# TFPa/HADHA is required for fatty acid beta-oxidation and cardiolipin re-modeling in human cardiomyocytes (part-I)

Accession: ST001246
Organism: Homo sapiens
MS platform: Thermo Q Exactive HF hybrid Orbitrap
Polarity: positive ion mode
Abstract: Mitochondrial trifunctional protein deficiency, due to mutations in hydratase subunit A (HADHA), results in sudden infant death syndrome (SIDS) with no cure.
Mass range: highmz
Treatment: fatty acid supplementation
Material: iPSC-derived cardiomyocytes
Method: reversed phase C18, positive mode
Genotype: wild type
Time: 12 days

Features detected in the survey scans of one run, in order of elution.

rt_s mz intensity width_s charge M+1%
327 1566.107 3.6e5 3 1 120
327 1968.436 3.4e5 3 2 135
327 1957.921 3.1e5 4 2 121
327 1949.927 2.6e5 3 1 127
327 1960.911 2.3e5 7 - -
327 1960.416 2.1e5 3 - -
327 1476.073 4.1e5 3 - -
327 1493.198 4.1e5 5 - -
327 1650.161 3.8e5 3 1 78
327 1952.416 3.6e5 3 - -
327 1499.122 3.6e5 5 - -
327 1980.424 3.4e5 7 2 138
327 1493.079 2.9e5 3 - -
327 1642.169 2.8e5 3 - -
327 1983.924 2.5e5 2 1 134
327 1965.427 2.1e5 8 - -
327 1985.428 1.6e5 8 - -
328 1565.157 3.9e5 4 - -
328 1993.934 3.1e5 3 1 88
328 1972.419 3.0e5 3 - -
328 1983.438 2.9e5 6 - -
328 1994.431 2.4e5 3 - -
328 1973.917 2.4e5 6 1 115
328 1214.881 1.9e5 3 - -
328 1963.918 1.9e5 4 - -
328 1644.177 1.8e5 2 - -
328 1992.433 1.8e5 5 - -
328 1575.633 1.5e5 2 - -
329 1986.922 2.1e5 3 - -
329 1490.076 1.9e5 3 - -
329 1598.634 1.6e5 4 - -
329 1608.113 3.9e5 7 - -
329 1482.068 2.8e5 4 1 89
329 1967.914 1.7e5 5 - -
329 1672.222 1.6e5 2 - -
329 1283.842 1.5e5 3 - -
329 1998.918 1.3e5 4 - -
329 1370.088 1.2e5 3 - -
330 1498.124 3.4e5 6 - -
330 1532.088 3.0e5 5 - -
330 1213.879 1.9e5 3 - -
330 1998.420 1.6e5 2 - -
330 1591.640 1.4e5 6 - -
330 1454.099 1.4e5 3 - -
330 1588.641 1.3e5 2 - -
330 1611.136 3.3e5 6 - -
330 1320.081 2.3e5 2 - -
330 1631.210 2.1e5 2 - -
330 1987.922 1.6e5 3 - -
330 1959.414 1.5e5 7 - -
330 1328.064 1.3e5 3 1 80
330 1593.632 1.1e5 5 - -
330 1507.077 9.0e4 2 - -
331 1969.411 1.8e5 6 - -
331 1975.417 1.6e5 6 - -
331 1633.130 1.5e5 3 1 145
331 1460.078 1.5e5 2 - -
331 1608.641 9.2e4 4 - -
331 1971.932 2.8e5 3 - -
331 1590.187 2.5e5 4 - -
331 1453.093 2.3e5 6 - -
331 1489.123 2.3e5 4 - -
331 1961.916 2.2e5 5 1 97
331 1591.165 2.0e5 5 - -
331 1590.633 1.9e5 4 - -
331 1616.134 1.9e5 3 1 82
331 1962.405 1.8e5 5 1 90
331 1944.410 1.7e5 3 1 154
331 1563.636 1.6e5 4 - -
331 1925.908 1.4e5 4 - -
331 1603.636 1.4e5 5 - -
331 1975.906 1.3e5 6 1 117
331 1656.133 1.2e5 2 - -
331 1977.409 1.1e5 6 - -
332 1628.166 3.4e5 3 - -
332 1971.451 2.9e5 3 - -
332 1573.501 2.7e5 3 - -
332 1991.926 2.7e5 4 - -
332 1612.151 2.7e5 7 1 85
332 1570.666 2.5e5 4 1 72
332 1961.432 2.3e5 4 - -
332 1973.425 2.2e5 7 - -
332 1610.644 2.2e5 6 - -
332 1957.917 2.1e5 4 1 126
332 1993.437 2.0e5 2 - -
332 1940.906 2.0e5 3 - -
332 1978.931 2.0e5 5 - -
332 1576.629 2.0e5 3 1 110
332 1946.919 1.9e5 3 1 114
332 1966.409 1.8e5 6 1 92
332 1952.913 1.8e5 4 2 129
332 1987.431 1.6e5 3 - -
332 1979.436 1.5e5 8 - -
332 1996.434 1.4e5 5 - -
332 1989.433 1.4e5 4 1 110
332 1688.215 1.2e5 4 - -
332 1616.626 7.5e4 4 2 205
332 1594.666 3.6e5 3 1 106
332 1584.673 2.8e5 3 1 101
332 1951.413 2.2e5 4 - -
